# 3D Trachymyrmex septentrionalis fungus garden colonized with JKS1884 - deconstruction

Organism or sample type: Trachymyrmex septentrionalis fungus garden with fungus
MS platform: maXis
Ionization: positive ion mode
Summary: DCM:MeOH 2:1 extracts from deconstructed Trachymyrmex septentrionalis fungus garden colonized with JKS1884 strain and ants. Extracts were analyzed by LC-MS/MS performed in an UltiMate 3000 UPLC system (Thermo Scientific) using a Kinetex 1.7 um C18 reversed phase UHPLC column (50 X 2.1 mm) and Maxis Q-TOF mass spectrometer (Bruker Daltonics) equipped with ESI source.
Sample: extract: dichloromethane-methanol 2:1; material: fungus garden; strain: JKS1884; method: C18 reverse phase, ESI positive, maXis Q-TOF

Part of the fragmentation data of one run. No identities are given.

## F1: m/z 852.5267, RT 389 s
"246.1836","6"|"256.1289","27"|"296.1958","38"|"297.1982","6"|"313.1862","7"|"355.1954","56"|"356.1987","14"|"381.2481","43"|"382.2538","11"|"426.2694","20"|"440.2487","86"|"441.2513","18"|"454.2654","23"|"509.3102","27"|"510.3095","7"|"511.3190","6"|"565.3693","9"|"568.3080","15"|"569.3153","6"|"612.4073","29"|"613.4100","11"|"626.4229","100"|"627.4254","37"|"628.4250","8"|"639.3809","7"|"650.4263","10"|"653.3600","42"|"654.3618","20"|"667.3756","13"|"668.3778","6"|"724.4022","24"|"725.4059","7"|"738.4174","6"|"809.4505","30"|"810.4600","12"|"823.4658","8"

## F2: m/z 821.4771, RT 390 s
"142.0867","10"|"169.0970","7"|"257.1124","8"|"268.1653","17"|"271.1286","100"|"272.1314","14"|"353.2159","14"|"356.2188","13"|"370.1952","7"|"384.2119","74"|"385.2142","13"|"455.2494","4"|"469.2650","45"|"470.2671","13"

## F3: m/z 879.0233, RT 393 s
"184.0730","100"|"185.0761","10"|"256.1294","10"|"296.1964","12"|"355.1957","15"|"356.1987","4"|"369.2148","9"|"381.2481","9"|"440.2479","16"|"441.2492","5"|"454.2644","18"|"455.2678","9"|"531.2950","4"|"564.3271","10"|"626.4265","7"|"627.4283","10"|"634.3852","8"|"648.4013","16"|"649.4039","12"|"650.3827","4"|"667.3793","13"|"668.3823","5"|"681.3931","8"|"738.4118","5"|"823.4726","4"|"837.4869","4"|"846.5566","4"

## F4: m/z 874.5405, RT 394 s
"229.1548","4"|"246.1799","4"|"256.1288","23"|"296.1974","15"|"327.2008","6"|"355.1966","57"|"356.1991","11"|"357.2097","5"|"381.2488","29"|"382.2522","6"|"442.2668","16"|"454.2654","100"|"455.2687","29"|"509.3072","14"|"510.3105","5"|"581.3651","5"|"582.3227","14"|"583.3289","5"|"626.4235","80"|"627.4244","29"|"628.4291","6"|"634.3897","5"|"648.4029","9"|"666.4199","8"|"669.3918","10"|"681.3931","54"|"682.3964","20"|"683.3978","4"|"737.4531","5"|"752.4359","15"|"753.4324","6"|"822.5141","7"|"837.4825","18"|"838.4851","9"

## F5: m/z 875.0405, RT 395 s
"184.0736","4"|"256.1310","21"|"296.1963","18"|"327.2040","7"|"355.1959","54"|"356.1983","9"|"357.2107","5"|"381.2486","24"|"382.2501","5"|"442.2651","14"|"454.2649","100"|"455.2679","22"|"456.2704","5"|"509.3059","14"|"582.3224","11"|"583.3248","4"|"626.4235","64"|"627.4293","23"|"648.4059","9"|"666.4183","4"|"667.3879","4"|"669.3936","9"|"681.3939","43"|"682.3968","17"|"683.3997","4"|"752.4247","12"|"753.4460","5"|"822.5104","6"|"837.4819","13"|"838.4835","7"

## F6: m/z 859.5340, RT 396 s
"184.0725","20"|"211.1457","6"|"256.1292","32"|"257.1311","7"|"296.1949","31"|"313.1826","9"|"341.2200","9"|"355.1975","61"|"356.1985","12"|"381.2468","46"|"382.2471","7"|"426.2677","23"|"427.2726","6"|"440.2491","86"|"441.2516","21"|"454.2631","26"|"455.2628","10"|"480.3138","5"|"509.3056","22"|"510.3102","6"|"565.3662","9"|"568.3059","17"|"569.3078","6"|"612.4130","8"|"626.4211","100"|"627.4247","40"|"628.4272","7"|"650.4203","14"|"653.3953","9"|"667.3770","69"|"668.3741","20"|"721.4618","9"|"738.4210","21"|"739.4247","8"|"823.4656","18"|"824.4684","18"

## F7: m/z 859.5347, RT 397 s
"184.0733","27"|"211.1445","8"|"256.1303","30"|"283.0268","7"|"296.1964","29"|"297.1996","7"|"327.1914","8"|"341.2167","10"|"355.1963","88"|"356.2018","13"|"369.2076","8"|"381.2498","41"|"382.2498","15"|"426.2685","20"|"440.2465","39"|"441.2541","17"|"454.2660","96"|"455.2677","23"|"509.3065","20"|"510.3237","10"|"568.3107","7"|"582.3254","12"|"612.4033","7"|"626.4231","100"|"627.4250","41"|"628.4314","11"|"639.3856","9"|"650.4280","15"|"667.3785","63"|"668.3793","20"|"738.4192","20"|"739.4150","10"|"778.4848","7"|"806.5162","6"|"823.4703","29"|"824.4769","17"

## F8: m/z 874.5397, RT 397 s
"184.0720","32"|"256.1276","43"|"257.1309","17"|"270.1504","9"|"296.1942","31"|"297.1996","11"|"355.1965","71"|"356.1938","17"|"369.2060","16"|"381.2488","39"|"382.2506","12"|"395.2633","11"|"430.2566","19"|"440.2459","24"|"441.2448","12"|"442.2642","16"|"454.2669","100"|"455.2657","24"|"468.2851","25"|"509.3023","17"|"581.3625","15"|"582.3221","22"|"596.3361","9"|"626.4226","92"|"627.4262","31"|"640.4320","20"|"648.4030","36"|"649.4053","15"|"666.4188","9"|"667.3816","22"|"681.3934","50"|"682.3972","20"|"738.4249","9"|"823.4763","10"|"824.4719","13"|"837.4857","24"

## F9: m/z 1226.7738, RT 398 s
"139.0844","3"|"184.0647","3"|"214.1163","3"|"215.1057","3"|"224.1011","3"|"254.1952","3"|"257.1230","3"|"282.1766","4"|"341.1869","4"|"348.2110","3"|"357.1807","3"|"359.1524","4"|"368.2246","3"|"375.3019","3"|"377.3199","7"|"379.1844","3"|"396.2247","3"|"409.2211","4"|"412.2460","4"|"420.2618","3"|"455.2518","3"|"481.0953","3"|"481.2560","4"|"497.2699","3"|"513.2351","5"|"516.2383","3"|"544.3633","11"|"566.3467","3"|"567.3459","3"|"583.3467","4"|"624.3769","4"|"679.4348","4"|"701.3338","3"|"785.4254","3"|"1223.0004","3"|"1226.7795","100"

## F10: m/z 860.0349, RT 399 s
"134.0484","42"|"171.0831","16"|"175.1099","26"|"184.0739","100"|"233.2275","13"|"256.1294","15"|"296.1965","36"|"355.1973","33"|"369.2085","16"|"377.3244","36"|"381.2483","37"|"393.3098","18"|"411.3291","14"|"426.2676","25"|"440.2513","20"|"441.2539","19"|"454.2628","75"|"455.2593","15"|"494.3354","14"|"509.3081","31"|"513.3536","15"|"544.3615","60"|"545.3611","42"|"612.3990","15"|"626.4173","59"|"627.4235","23"|"640.4248","13"|"667.3749","13"|"678.4664","19"|"769.5443","14"|"770.5530","21"|"823.4769","16"|"824.4661","14"|"838.5593","19"|"856.5748","15"|"857.5655","17"

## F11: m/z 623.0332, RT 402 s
"125.9917","5"|"211.1446","4"|"269.9373","5"|"287.9489","6"|"289.9427","9"|"291.9370","5"|"296.1956","7"|"311.9467","5"|"329.9553","4"|"331.9525","15"|"333.9472","4"|"351.9594","9"|"353.9553","6"|"373.9616","5"|"393.9695","30"|"395.9680","4"|"413.9746","16"|"415.9726","15"|"416.9571","4"|"455.9872","21"|"457.9829","6"|"475.9934","23"|"477.9897","38"|"478.9855","5"|"540.0056","100"|"541.0106","12"|"558.0170","35"|"559.0201","4"|"623.0337","92"

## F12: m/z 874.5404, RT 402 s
"184.0732","10"|"199.1064","5"|"229.1519","5"|"246.1793","5"|"256.1300","5"|"270.1442","25"|"296.1962","23"|"297.1946","5"|"369.2134","51"|"370.2170","11"|"381.2480","36"|"382.2517","6"|"442.2681","15"|"443.2683","7"|"454.2659","96"|"455.2685","31"|"456.2757","5"|"468.2788","9"|"509.3062","20"|"510.3037","6"|"582.3235","20"|"583.3226","5"|"626.4230","100"|"627.4277","37"|"628.4210","6"|"649.4041","5"|"666.4155","10"|"669.3972","5"|"681.3913","66"|"682.3960","24"|"737.4637","5"|"752.4299","20"|"753.4376","11"|"822.5065","6"|"837.4828","23"|"838.4859","11"

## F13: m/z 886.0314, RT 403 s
"135.1242","8"|"183.1482","12"|"184.0741","10"|"199.1113","15"|"211.1459","8"|"229.1529","14"|"256.1295","15"|"270.1448","13"|"271.1500","8"|"296.1961","27"|"355.1980","12"|"369.2129","48"|"381.2553","22"|"384.2271","9"|"403.2408","10"|"447.2903","10"|"454.2650","80"|"455.2632","28"|"468.2852","16"|"497.2899","9"|"498.3233","7"|"531.2956","14"|"582.3296","15"|"626.4191","16"|"627.4252","8"|"648.4085","100"|"649.4144","35"|"650.3912","10"|"650.4263","13"|"681.3885","52"|"682.4023","23"|"752.4407","26"|"753.4351","12"|"837.4860","22"|"838.4827","8"|"883.5291","7"

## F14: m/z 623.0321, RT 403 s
"247.9337","4"|"269.9385","4"|"289.9416","8"|"331.9544","8"|"333.9464","4"|"351.9584","11"|"353.9556","5"|"393.9701","19"|"413.9769","15"|"415.9699","18"|"455.9871","21"|"457.9825","5"|"475.9913","22"|"477.9889","42"|"478.9893","7"|"540.0054","98"|"541.0093","12"|"558.0156","33"|"623.0332","100"

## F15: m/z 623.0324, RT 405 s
"287.9482","5"|"289.9458","7"|"290.9261","4"|"291.9387","4"|"311.9487","4"|"331.9529","12"|"351.9601","9"|"353.9544","5"|"393.9729","22"|"395.9629","4"|"413.9754","18"|"415.9715","14"|"455.9848","21"|"457.9836","8"|"475.9929","26"|"477.9887","46"|"478.9889","7"|"540.0068","98"|"541.0071","13"|"558.0162","35"|"559.0165","5"|"623.0323","100"

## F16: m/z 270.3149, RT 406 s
"119.0338","4"|"130.0763","4"|"151.0423","6"|"182.0043","5"|"195.0931","5"|"209.1309","4"|"235.0632","7"|"245.0336","5"|"256.2718","4"|"270.3126","100"

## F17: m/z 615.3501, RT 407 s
"124.1204","5"|"131.0852","8"|"152.0831","5"|"161.1398","5"|"177.0160","5"|"199.1495","6"|"207.0963","7"|"211.1462","5"|"233.1570","8"|"255.1145","4"|"259.0705","4"|"269.1011","5"|"271.1710","7"|"295.0460","4"|"296.1989","10"|"303.1243","7"|"317.2136","10"|"319.2222","14"|"321.2485","5"|"362.1273","9"|"375.1445","15"|"376.1516","5"|"389.1587","8"|"417.1815","5"|"441.3207","4"|"475.2290","6"|"487.2289","100"|"488.2290","31"|"489.2326","7"|"512.3249","4"|"527.2580","35"|"528.2441","7"|"598.3552","6"|"612.3894","5"|"613.3832","6"|"615.3564","7"

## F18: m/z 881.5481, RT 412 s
"184.0743","100"|"185.0784","8"|"199.1086","6"|"270.1453","21"|"271.1412","8"|"296.1956","21"|"327.1981","12"|"357.2117","13"|"369.2112","68"|"370.2159","15"|"371.2270","9"|"381.2477","20"|"382.2472","8"|"437.1892","10"|"442.2691","23"|"454.2637","9"|"465.2895","12"|"468.2814","99"|"469.2854","34"|"470.2816","6"|"509.3064","14"|"510.3088","11"|"596.3339","10"|"626.4252","58"|"627.4249","21"|"628.4292","7"|"640.4242","7"|"666.4199","15"|"670.3947","8"|"695.4059","38"|"696.4141","16"|"766.4526","11"|"822.5015","7"|"851.5043","14"|"852.4971","13"|"879.5496","7"

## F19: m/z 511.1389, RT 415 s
"423.0844","94"|"424.0909","23"|"467.1132","100"|"468.1147","23"|"469.1216","5"|"508.5791","41"|"509.2772","5"|"509.5870","20"|"511.1414","12"

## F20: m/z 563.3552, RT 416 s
"109.1043","20"|"139.0388","13"|"153.0522","10"|"173.1190","17"|"188.0707","10"|"195.0979","63"|"198.0488","25"|"199.0587","12"|"207.1379","12"|"211.0564","35"|"223.1286","38"|"225.1738","10"|"247.1334","11"|"248.1398","12"|"251.1258","31"|"263.1302","10"|"267.1229","26"|"284.3279","20"|"303.1610","11"|"311.1432","10"|"317.2218","12"|"318.2511","11"|"323.1466","37"|"338.1628","12"|"365.2031","10"|"379.2142","12"|"391.2437","22"|"435.2339","100"|"436.3439","10"|"437.2463","17"|"461.2449","11"|"474.2956","10"|"475.2679","91"|"476.2690","31"|"561.3525","16"|"563.3514","24"

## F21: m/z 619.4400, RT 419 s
"125.9923","3"|"287.9482","5"|"289.9462","4"|"290.9274","4"|"331.9529","13"|"351.9589","7"|"353.9550","5"|"393.9711","17"|"413.9750","10"|"415.9719","11"|"455.9880","16"|"457.9839","6"|"475.9937","21"|"477.9894","32"|"478.9902","4"|"540.0065","85"|"541.0059","6"|"558.0161","27"|"619.4394","100"

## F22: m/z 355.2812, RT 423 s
"296.3305","33"|"297.3315","6"|"338.3379","3"|"338.3783","51"|"339.3835","13"|"355.2815","100"

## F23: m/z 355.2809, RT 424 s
"296.3300","63"|"297.3323","8"|"338.3777","100"|"339.3785","17"|"355.2812","94"

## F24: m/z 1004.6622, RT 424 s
"101.0738","1"|"115.0382","1"|"147.1168","2"|"183.0939","1"|"213.1431","1"|"219.1162","1"|"228.1667","2"|"253.1943","1"|"255.1648","1"|"257.1224","3"|"270.0811","1"|"291.1538","1"|"331.1952","1"|"367.2288","2"|"381.2461","1"|"403.2306","1"|"406.1432","1"|"448.1840","2"|"497.2976","2"|"519.2595","3"|"531.2937","2"|"545.3348","2"|"547.3250","2"|"548.3385","1"|"557.2758","2"|"609.3046","1"|"627.3753","1"|"708.4079","1"|"758.5164","6"|"759.5124","3"|"836.4585","1"|"944.6506","5"|"945.6198","1"|"945.6515","1"|"1002.6580","3"|"1004.6635","100"

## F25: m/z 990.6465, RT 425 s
"368.2502","1"|"517.3458","1"|"519.2637","2"|"744.5031","8"|"745.5066","3"|"746.4957","1"|"930.6224","2"|"931.6163","1"|"988.6379","1"|"990.6494","100"

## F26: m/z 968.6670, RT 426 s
"151.1125","6"|"171.1125","6"|"175.0773","6"|"184.0787","7"|"202.1199","8"|"219.0624","7"|"255.1702","18"|"256.1682","18"|"270.2178","16"|"286.2381","11"|"340.2574","24"|"341.2606","9"|"346.2572","14"|"347.2666","9"|"356.2828","7"|"368.2552","91"|"369.2557","23"|"415.2831","8"|"453.3077","100"|"454.3030","26"|"455.3218","6"|"459.3404","16"|"481.2937","8"|"495.3138","8"|"497.2766","20"|"497.3234","22"|"498.2828","8"|"498.3213","6"|"510.3281","79"|"511.3361","23"|"519.2651","8"|"614.4202","7"|"623.4218","13"|"624.4088","14"|"710.6656","7"|"722.5161","8"

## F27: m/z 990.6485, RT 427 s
"109.0967","6"|"115.0773","5"|"116.0674","4"|"136.0742","4"|"165.0900","4"|"167.0686","4"|"172.0741","4"|"189.0933","4"|"209.1922","4"|"214.1369","4"|"215.1750","5"|"217.1277","6"|"229.1147","5"|"245.1249","4"|"259.1426","4"|"275.1274","8"|"295.1725","4"|"303.1971","5"|"304.1348","4"|"323.1802","5"|"341.2094","4"|"343.1289","6"|"390.2245","5"|"467.3114","4"|"474.2168","4"|"474.3645","4"|"491.1874","5"|"517.3432","5"|"519.2559","14"|"531.2757","4"|"585.2999","5"|"585.3374","4"|"661.4526","4"|"744.4991","6"|"745.4921","7"|"990.6451","100"

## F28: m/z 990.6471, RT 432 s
"119.0840","1"|"147.1127","1"|"168.0579","1"|"176.1582","1"|"177.1268","1"|"257.1211","1"|"295.2283","1"|"300.2028","1"|"333.2034","1"|"369.2566","1"|"377.2298","1"|"377.3060","1"|"380.2485","1"|"395.2279","1"|"438.1927","1"|"455.2728","1"|"459.3398","1"|"468.3237","1"|"479.3221","1"|"494.2730","1"|"519.2750","1"|"531.2828","1"|"532.3303","1"|"533.3359","1"|"537.3578","1"|"561.3267","1"|"616.3409","1"|"617.3936","1"|"647.4138","1"|"725.4573","1"|"744.5032","5"|"745.5019","3"|"746.5014","1"|"930.6337","1"|"931.6578","1"|"990.6509","100"

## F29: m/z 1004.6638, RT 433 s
"758.5156","5"|"759.5241","2"|"760.5236","1"|"944.6385","1"|"945.6454","1"|"1004.6653","100"

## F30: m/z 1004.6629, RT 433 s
"758.5143","5"|"759.5185","2"|"760.5253","1"|"944.6400","1"|"945.6437","1"|"1004.6641","100"

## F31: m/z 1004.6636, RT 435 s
"758.5180","7"|"759.5147","3"|"760.5125","1"|"944.6454","2"|"945.6372","1"|"1002.6478","2"|"1004.6639","100"

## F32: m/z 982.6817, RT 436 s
"144.0926","6"|"164.9334","6"|"203.1524","6"|"208.1441","7"|"213.1898","11"|"229.1253","6"|"253.1493","7"|"255.1673","15"|"255.2141","9"|"268.2263","8"|"270.2148","29"|"271.1764","8"|"286.2411","10"|"293.2099","7"|"325.1551","6"|"337.1568","6"|"340.2585","45"|"346.2552","11"|"351.1920","7"|"368.2504","100"|"369.2571","16"|"370.2643","6"|"438.3397","6"|"439.3181","8"|"459.3400","8"|"467.3202","86"|"468.2733","12"|"468.3230","18"|"498.3459","6"|"516.3592","7"|"517.2862","6"|"524.3384","52"|"525.3495","19"|"526.3500","7"|"637.4286","16"|"736.5265","10"

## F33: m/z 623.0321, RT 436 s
"287.9488","4"|"289.9458","6"|"290.9296","4"|"291.9380","4"|"329.9602","4"|"331.9527","11"|"333.9495","4"|"351.9603","8"|"353.9569","6"|"393.9693","21"|"413.9756","13"|"415.9723","12"|"455.9862","21"|"457.9850","5"|"475.9930","20"|"477.9885","39"|"540.0051","97"|"541.0137","12"|"558.0169","38"|"623.0320","100"

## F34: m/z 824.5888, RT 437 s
"144.1042","20"|"184.0737","60"|"218.1412","11"|"236.1495","100"|"237.1516","15"|"390.2464","22"|"402.2447","11"|"412.2706","13"|"442.2766","23"|"454.2868","24"|"481.2925","50"|"482.2986","28"|"494.3447","54"|"495.3520","21"|"496.3608","58"|"497.3665","11"|"512.3624","84"|"513.3609","35"|"550.3689","12"|"554.3691","11"|"566.3758","21"|"567.3748","16"|"584.3697","13"|"661.4833","14"|"702.5039","19"|"718.4846","38"|"756.5643","30"|"757.5765","20"|"758.5900","13"|"770.5496","15"|"772.5751","42"|"773.5719","24"|"774.5848","16"|"788.5535","24"|"789.5698","13"|"790.5818","19"

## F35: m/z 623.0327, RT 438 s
"269.9348","5"|"282.2786","7"|"289.9432","5"|"290.9260","5"|"300.2909","9"|"311.9464","5"|"331.9535","13"|"351.9611","8"|"353.9543","4"|"373.9644","4"|"393.9702","21"|"395.9694","5"|"413.9774","13"|"415.9731","13"|"455.9874","25"|"457.9818","9"|"475.9927","22"|"477.9878","38"|"478.9917","6"|"540.0049","100"|"541.0059","14"|"558.0176","30"|"559.0173","4"|"620.5270","5"|"623.0320","92"

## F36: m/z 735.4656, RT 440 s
"207.0986","18"|"209.1180","18"|"211.0606","17"|"221.1143","24"|"223.1301","24"|"263.1256","22"|"303.1572","16"|"317.2064","19"|"333.2006","32"|"335.1469","19"|"335.2173","35"|"351.1793","16"|"389.2271","27"|"391.2458","36"|"446.2635","20"|"447.2344","17"|"461.2482","22"|"461.2843","22"|"463.2645","81"|"464.2648","19"|"475.2615","21"|"477.2785","19"|"487.2655","80"|"488.2681","15"|"501.2835","26"|"517.3496","21"|"557.3461","23"|"559.2844","17"|"573.3779","15"|"575.3572","36"|"589.3684","21"|"613.3693","25"|"614.3746","17"|"647.3740","100"|"648.3789","34"|"735.4697","25"

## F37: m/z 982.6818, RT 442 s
"213.1968","9"|"255.1712","22"|"256.1724","5"|"270.1768","6"|"270.2183","23"|"286.2369","5"|"340.2593","40"|"341.2607","8"|"346.2571","9"|"368.2531","100"|"369.2558","19"|"370.2638","5"|"439.3299","7"|"459.3434","8"|"467.3232","85"|"468.3249","24"|"469.3260","4"|"516.3637","12"|"524.3438","57"|"525.3468","23"|"637.4261","12"|"638.4289","5"|"736.5329","6"

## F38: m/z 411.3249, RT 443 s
"95.0874","53"|"105.0714","41"|"119.0863","38"|"131.0859","43"|"133.1028","57"|"139.0767","37"|"145.1023","85"|"147.1182","76"|"157.1010","100"|"159.1168","60"|"171.1161","60"|"173.0957","50"|"173.1338","56"|"175.1149","43"|"183.1164","70"|"185.1330","96"|"187.1481","43"|"197.1321","63"|"199.1483","98"|"201.1666","38"|"209.1328","44"|"211.1474","98"|"213.1615","81"|"215.1423","43"|"223.1470","36"|"225.1622","49"|"229.1601","38"|"239.1794","54"|"241.1975","66"|"251.1781","74"|"268.1833","37"|"269.1893","89"|"283.2394","51"|"375.3051","52"|"393.3159","48"|"411.3232","59"

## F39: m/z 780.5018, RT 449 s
"171.1117","10"|"184.0739","100"|"207.9975","14"|"211.1489","13"|"213.1562","11"|"216.0609","10"|"217.1905","8"|"259.2057","9"|"275.1984","12"|"277.2128","14"|"280.1881","9"|"293.2072","10"|"313.2733","16"|"314.2734","9"|"318.2456","8"|"343.2144","8"|"355.2752","9"|"360.2309","10"|"373.2330","9"|"429.2385","9"|"433.2541","9"|"436.3533","14"|"451.3010","9"|"464.3219","9"|"467.3741","11"|"479.3807","18"|"493.3857","11"|"505.3988","10"|"517.3425","10"|"527.2079","9"|"553.2592","9"|"561.3623","9"|"571.4702","14"|"572.4711","8"|"620.3875","11"|"640.4907","11"

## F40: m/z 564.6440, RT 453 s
"107.0926","1"|"109.1035","2"|"117.0741","1"|"147.1146","1"|"149.1360","1"|"173.1328","1"|"184.0732","2"|"189.1201","1"|"193.1244","2"|"201.1058","1"|"207.1452","1"|"231.1741","1"|"233.1196","2"|"267.1650","1"|"269.1682","1"|"275.1234","1"|"284.3343","2"|"285.1446","1"|"291.1940","1"|"297.1338","1"|"312.1442","2"|"320.1470","2"|"341.4217","2"|"343.3330","1"|"348.2701","1"|"375.2804","1"|"389.1937","1"|"403.2594","1"|"420.4576","1"|"435.2489","1"|"435.3264","3"|"465.2498","1"|"471.3401","2"|"562.5395","1"|"562.5939","1"|"564.6447","100"
